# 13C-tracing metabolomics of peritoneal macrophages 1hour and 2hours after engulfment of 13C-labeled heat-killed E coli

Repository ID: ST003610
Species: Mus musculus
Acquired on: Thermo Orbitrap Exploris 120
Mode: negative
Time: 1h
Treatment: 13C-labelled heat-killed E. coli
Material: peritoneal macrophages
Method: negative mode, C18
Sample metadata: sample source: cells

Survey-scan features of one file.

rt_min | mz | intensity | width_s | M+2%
2.37 | 136.892 | 3.7e6 | 2 | -
2.37 | 88.503 | 1.9e6 | 1 | -
2.37 | 719.487 | 1.4e6 | 2 | -
2.38 | 795.518 | 9.5e7 | 2 | 13
2.38 | 88.391 | 4.9e6 | 1 | -
2.38 | 801.539 | 2.7e6 | 2 | 12
2.38 | 199.170 | 3.8e6 | 2 | -
2.38 | 893.555 | 1.1e6 | 2 | -
2.39 | 821.534 | 6.1e7 | 2 | 14
2.39 | 871.550 | 1.0e7 | 1 | 17
2.39 | 833.518 | 8.0e6 | 2 | -
2.39 | 117.929 | 4.1e6 | 6 | -
2.39 | 91.282 | 3.0e6 | 2 | -
2.39 | 529.466 | 1.8e6 | 2 | -
2.39 | 827.554 | 1.7e6 | 2 | -
2.39 | 91.394 | 1.2e6 | 2 | -
2.39 | 297.153 | 1.1e6 | 23 | -
2.39 | 116.929 | 3.4e7 | 1 | -
2.40 | 859.534 | 2.0e7 | 2 | -
2.40 | 401.141 | 1.7e6 | 16 | -
2.40 | 745.503 | 2.1e7 | 2 | 11
2.40 | 134.895 | 9.6e6 | 1 | -
2.40 | 786.529 | 5.2e6 | 17 | -
2.41 | 847.549 | 7.3e6 | 2 | 13
2.41 | 85.725 | 1.7e6 | 1 | -
2.42 | 158.939 | 2.5e6 | 2 | -
2.42 | 116.929 | 3.4e7 | 2 | -
2.42 | 771.518 | 1.8e8 | 2 | 12
2.42 | 85.725 | 9.7e6 | 1 | -
2.42 | 843.539 | 5.2e6 | 1 | -
2.42 | 777.538 | 5.0e6 | 2 | 10
2.42 | 85.836 | 4.3e6 | 1 | -
2.42 | 436.283 | 2.9e6 | 5 | -
2.43 | 342.178 | 3.2e6 | 16 | -
2.43 | 871.534 | 2.4e6 | 2 | -
2.43 | 821.534 | 5.6e7 | 2 | -
2.43 | 869.555 | 1.4e7 | 2 | 13
2.43 | 827.554 | 1.5e6 | 2 | -
2.43 | 91.394 | 1.1e6 | 2 | -
2.45 | 134.895 | 1.0e7 | 1 | -
2.45 | 116.929 | 3.6e7 | 4 | -
2.45 | 443.242 | 1.6e7 | 38 | -
2.45 | 873.565 | 5.2e6 | 1 | 17
2.46 | 909.550 | 1.2e7 | 2 | -
2.46 | 98.395 | 1.7e6 | 2 | -
2.46 | 437.246 | 1.2e6 | 2 | 43
2.46 | 446.243 | 1.2e6 | 16 | -
2.46 | 797.534 | 3.0e7 | 2 | 13
2.46 | 88.615 | 1.3e6 | 2 | -
2.47 | 136.892 | 4.2e6 | 4 | -
2.47 | 265.148 | 1.2e6 | 46 | -
2.48 | 117.929 | 4.1e6 | 5 | -
2.48 | 445.239 | 6.1e6 | 38 | -
2.48 | 912.569 | 3.6e6 | 2 | -
2.48 | 444.246 | 3.0e6 | 20 | -
2.48 | 462.299 | 1.7e6 | 3 | -
2.48 | 759.518 | 1.5e6 | 2 | -
2.48 | 301.217 | 1.4e6 | 2 | -
2.48 | 98.506 | 1.3e6 | 4 | -
2.49 | 769.503 | 4.4e6 | 2 | -
2.49 | 443.260 | 1.2e6 | 46 | -
2.50 | 91.506 | 1.4e6 | 1 | -
2.51 | 795.518 | 2.7e6 | 2 | -
2.51 | 823.549 | 6.0e7 | 2 | 16
2.51 | 116.929 | 3.5e7 | 3 | -
2.51 | 91.506 | 3.0e6 | 1 | -
2.51 | 829.570 | 1.3e6 | 2 | -
2.51 | 91.618 | 1.3e6 | 1 | -
2.51 | 98.395 | 1.1e7 | 1 | -
2.51 | 413.246 | 3.8e6 | 2 | 31
2.52 | 719.487 | 3.2e6 | 2 | -
2.52 | 536.381 | 1.7e6 | 25 | -
2.53 | 885.549 | 3.6e8 | 2 | 15
2.53 | 98.506 | 9.6e6 | 2 | -
2.53 | 911.565 | 7.1e6 | 2 | -
2.53 | 202.079 | 3.9e6 | 4 | -
2.53 | 98.618 | 2.1e6 | 2 | -
2.53 | 886.508 | 1.9e6 | 2 | -
2.53 | 221.390 | 1.1e6 | 2 | -
2.54 | 835.534 | 9.2e6 | 2 | 12
2.54 | 849.565 | 2.3e6 | 2 | 19
2.55 | 116.929 | 3.5e7 | 1 | -
2.55 | 145.963 | 2.0e6 | 38 | -
2.55 | 117.929 | 3.8e6 | 1 | -
2.56 | 327.233 | 1.3e7 | 2 | 2
2.56 | 745.503 | 7.3e6 | 2 | -
2.56 | 363.210 | 4.9e6 | 2 | 30
2.56 | 389.247 | 2.4e6 | 2 | 40
2.56 | 657.529 | 1.5e6 | 2 | -
2.57 | 747.519 | 1.4e7 | 2 | 11
2.58 | 771.518 | 8.9e6 | 2 | -
2.58 | 485.271 | 1.8e6 | 80 | -
2.58 | 86.060 | 1.8e6 | 1 | -
2.58 | 117.929 | 4.9e6 | 6 | -
2.58 | 441.263 | 2.9e6 | 46 | -
2.58 | 871.570 | 2.6e6 | 3 | -
2.59 | 773.533 | 1.4e8 | 2 | 13
2.59 | 861.550 | 1.8e7 | 5 | 15
2.59 | 85.949 | 7.2e6 | 2 | -
2.59 | 86.060 | 3.3e6 | 1 | -
